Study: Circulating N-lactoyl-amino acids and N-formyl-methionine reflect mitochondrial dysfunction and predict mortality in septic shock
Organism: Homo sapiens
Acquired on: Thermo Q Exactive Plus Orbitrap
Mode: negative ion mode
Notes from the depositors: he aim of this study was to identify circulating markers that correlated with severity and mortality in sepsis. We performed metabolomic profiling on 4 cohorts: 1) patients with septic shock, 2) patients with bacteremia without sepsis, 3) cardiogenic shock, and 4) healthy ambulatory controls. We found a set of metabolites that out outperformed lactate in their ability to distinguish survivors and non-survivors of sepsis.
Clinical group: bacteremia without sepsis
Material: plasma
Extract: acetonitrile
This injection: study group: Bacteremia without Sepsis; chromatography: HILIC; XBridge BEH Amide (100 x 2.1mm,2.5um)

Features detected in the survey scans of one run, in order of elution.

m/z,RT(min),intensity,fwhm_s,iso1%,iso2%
415.054,2.15,5.5e4,13,-,-
680.155,2.15,5.0e4,13,-,-
181.928,2.15,4.8e4,12,-,-
241.768,2.15,4.1e4,13,-,-
426.055,2.15,3.3e4,24,-,-
100.004,2.17,6.8e5,16,4,-
150.056,2.17,6.0e5,5,-,-
179.844,2.17,2.1e5,16,-,-
678.157,2.17,9.9e4,12,-,-
604.281,2.17,9.9e4,13,34,-
246.770,2.17,9.3e4,17,-,-
377.603,2.17,8.4e4,14,-,-
602.262,2.17,8.0e4,13,-,-
305.187,2.17,5.7e4,17,-,-
147.066,2.17,4.5e4,16,-,-
274.823,2.17,4.2e4,6,-,-
197.155,2.17,3.3e4,27,-,-
427.080,2.17,3.0e4,11,-,-
151.040,2.19,3.5e5,23,-,-
222.765,2.19,3.1e5,19,-,-
301.683,2.19,2.4e5,18,-,-
305.679,2.19,1.5e5,18,-,-
565.363,2.19,1.3e5,28,28,-
626.347,2.19,9.6e4,28,-,-
603.350,2.19,7.5e4,29,-,-
80.941,2.19,6.9e4,10,-,-
226.761,2.19,5.4e4,19,-,-
676.160,2.19,5.0e4,11,-,-
286.731,2.19,4.5e4,11,-,-
252.764,2.19,4.2e4,16,-,-
833.520,2.19,4.1e4,6,-,-
262.070,2.19,3.9e4,12,-,-
622.252,2.19,3.1e4,8,-,-
73.030,2.21,5.9e5,31,5,-
303.681,2.21,2.9e5,19,-,-
232.975,2.21,2.5e5,12,-,-
230.977,2.21,2.3e5,11,-,-
78.917,2.21,1.4e5,13,-,-
220.767,2.21,1.2e5,19,-,-
373.607,2.21,9.9e4,14,-,-
602.286,2.21,9.4e4,14,-,-
604.363,2.21,8.8e4,28,43,-
243.765,2.21,7.9e4,16,-,-
600.269,2.21,7.0e4,14,-,-
257.078,2.21,5.5e4,13,-,-
284.733,2.21,4.4e4,12,-,-
80.925,2.21,4.0e4,8,-,-
78.927,2.21,3.5e4,8,-,-
470.230,2.21,3.1e4,18,-,-
211.073,2.23,8.6e5,12,-,-
582.378,2.23,7.2e5,29,36,-
130.066,2.23,3.5e5,5,-,-
212.075,2.23,3.1e5,117,-,-
117.019,2.23,2.5e5,17,-,-
135.045,2.23,1.8e5,18,-,-
161.009,2.23,1.3e5,17,-,-
246.966,2.23,6.3e4,10,-,-
199.134,2.23,5.6e4,20,-,-
78.923,2.23,4.3e4,11,-,-
585.332,2.23,4.2e4,25,-,-
504.308,2.23,4.0e4,23,-,-
103.029,2.23,3.0e4,11,-,-
78.922,2.25,9.4e4,10,-,-
316.019,2.25,5.7e4,8,-,-
197.057,2.25,5.1e4,12,-,-
106.047,2.25,3.1e4,11,-,-
580.363,2.27,6.9e5,28,34,-
111.020,2.27,2.7e5,12,-,-
552.331,2.27,1.9e5,24,27,-
113.036,2.27,1.2e5,14,-,-
91.056,2.27,1.1e5,17,-,-
600.331,2.27,8.6e4,25,46,-
449.255,2.27,7.3e4,29,42,-
318.017,2.27,6.0e4,6,-,-
244.968,2.27,5.4e4,10,-,-
118.911,2.27,4.9e4,18,-,-
115.015,2.27,4.4e4,11,-,-
169.051,2.27,3.9e4,17,-,-
124.040,2.29,2.0e5,19,-,-
321.003,2.29,1.8e5,10,-,-
319.005,2.29,1.7e5,8,-,-
563.347,2.29,1.3e5,24,33,-
568.362,2.29,8.0e4,22,-,-
510.253,2.29,7.8e4,23,-,-
582.341,2.29,6.2e4,30,-,-
207.051,2.29,6.0e4,25,-,-
295.954,2.29,5.6e4,8,-,-
297.952,2.29,5.4e4,8,-,-
163.897,2.29,5.0e4,6,-,-
138.875,2.29,3.3e4,7,-,-
136.877,2.29,3.1e4,8,-,-
259.731,2.31,6.5e4,5,-,-
279.035,2.31,3.9e4,6,-,-
503.298,2.31,3.9e4,16,-,-
140.072,2.31,3.6e4,17,-,-
195.139,2.31,3.4e4,11,-,-
197.082,2.31,3.2e4,12,-,-
537.331,2.33,8.5e5,22,27,5
181.051,2.33,8.5e5,17,11,-
134.895,2.33,2.6e5,16,-,-
561.331,2.33,2.2e5,25,31,-
106.044,2.33,1.2e5,16,-,-
580.326,2.33,1.1e5,11,39,-
136.892,2.33,7.6e4,17,-,-
257.734,2.33,7.1e4,7,-,-
409.236,2.33,6.8e4,13,-,-
596.357,2.33,6.7e4,10,-,-
183.027,2.33,6.6e4,12,-,-
143.021,2.33,3.8e4,40,-,-
276.994,2.33,3.7e4,7,-,-
636.350,2.33,3.2e4,11,-,-
130.066,2.35,8.1e5,17,-,-
73.030,2.35,5.7e5,27,-,-
556.326,2.35,4.5e5,12,-,-
524.278,2.35,4.2e5,22,29,-
167.083,2.35,2.5e5,16,8,-
480.309,2.35,2.5e5,25,24,-
152.011,2.35,1.5e5,15,-,-
199.109,2.35,1.5e5,12,-,-
540.331,2.35,1.2e5,22,33,-
194.034,2.35,8.3e4,20,-,-
257.042,2.35,8.2e4,12,-,-
193.955,2.35,7.5e4,7,-,-
223.134,2.35,6.7e4,20,-,-
194.135,2.35,5.8e4,10,-,-
557.354,2.35,4.7e4,23,-,-
576.330,2.35,4.4e4,18,-,-
535.315,2.35,4.4e4,22,-,-
558.332,2.35,3.6e4,14,-,-
309.055,2.35,3.6e4,21,-,-
278.992,2.35,3.5e4,6,-,-
204.818,2.35,3.2e4,8,-,-
93.035,2.37,5.6e5,24,8,-
129.019,2.37,4.2e5,16,6,-
239.079,2.37,1.9e5,11,-,-
530.302,2.37,1.0e5,11,28,37
195.043,2.37,1.0e5,22,-,-
178.815,2.37,9.5e4,10,-,-
105.038,2.37,7.3e4,22,-,-
139.051,2.37,6.3e4,15,-,-
176.817,2.37,6.0e4,10,-,-
259.130,2.37,5.1e4,11,-,-
180.813,2.37,4.7e4,8,-,-
540.366,2.37,4.1e4,22,-,-
669.389,2.37,3.9e4,5,-,-
431.218,2.37,3.3e4,10,-,-
491.240,2.37,3.1e4,7,-,-
389.099,2.39,7.2e5,11,21,3
434.132,2.39,6.5e4,9,-,-
689.379,2.39,5.2e4,11,-,-
125.047,2.39,4.3e4,10,-,-
241.075,2.39,4.0e4,9,-,-
500.279,2.41,3.8e5,23,26,-
169.123,2.41,1.0e5,23,-,-
275.055,2.41,9.9e4,11,-,-
526.315,2.41,9.6e4,24,-,-
498.263,2.41,7.8e4,23,-,-
411.081,2.41,6.6e4,10,-,-
181.054,2.41,4.7e4,7,-,-
431.146,2.41,3.6e4,7,-,-
160.040,2.41,3.5e4,15,-,-
309.207,2.41,3.4e4,25,-,-
226.049,2.41,3.3e4,9,-,-
554.310,2.41,3.0e4,14,-,-
113.024,2.43,5.2e5,10,-,-
478.295,2.43,1.8e5,23,27,-
279.023,2.43,1.7e5,9,-,-
477.282,2.43,1.4e5,26,-,-
252.005,2.43,8.2e4,7,-,-
230.023,2.43,5.3e4,12,-,-
146.966,2.43,5.1e4,7,-,-
502.294,2.43,4.5e4,20,-,-
180.013,2.43,4.1e4,19,-,-
277.052,2.43,3.9e4,9,-,-
216.028,2.45,3.8e5,10,12,-
392.121,2.45,2.1e5,10,20,-
293.971,2.45,1.0e5,13,-,-
260.064,2.45,6.5e4,7,-,-
298.031,2.45,5.3e4,6,-,-
578.246,2.45,5.2e4,39,-,-
289.106,2.45,4.2e4,12,-,-
194.077,2.45,4.0e4,14,-,-
232.002,2.45,3.9e4,10,-,-
149.945,2.45,3.3e4,15,-,-
276.049,2.45,3.1e4,12,-,-
249.063,2.45,3.0e4,11,-,-
194.138,2.47,6.1e4,7,-,-
116.972,2.47,5.2e4,7,-,-
158.871,2.47,4.5e4,9,-,-
194.061,2.47,4.1e4,15,-,-
550.225,2.47,3.8e4,9,-,-
160.868,2.47,3.8e4,7,-,-
103.957,2.47,3.2e4,11,-,-
527.319,2.47,3.0e4,21,-,-
194.053,2.49,2.1e5,18,-,-
165.019,2.49,4.6e4,46,-,-
422.121,2.49,3.1e4,5,-,-
194.029,2.49,3.1e4,19,-,-
476.278,2.51,5.6e5,24,-,-
194.037,2.51,2.4e5,21,-,-
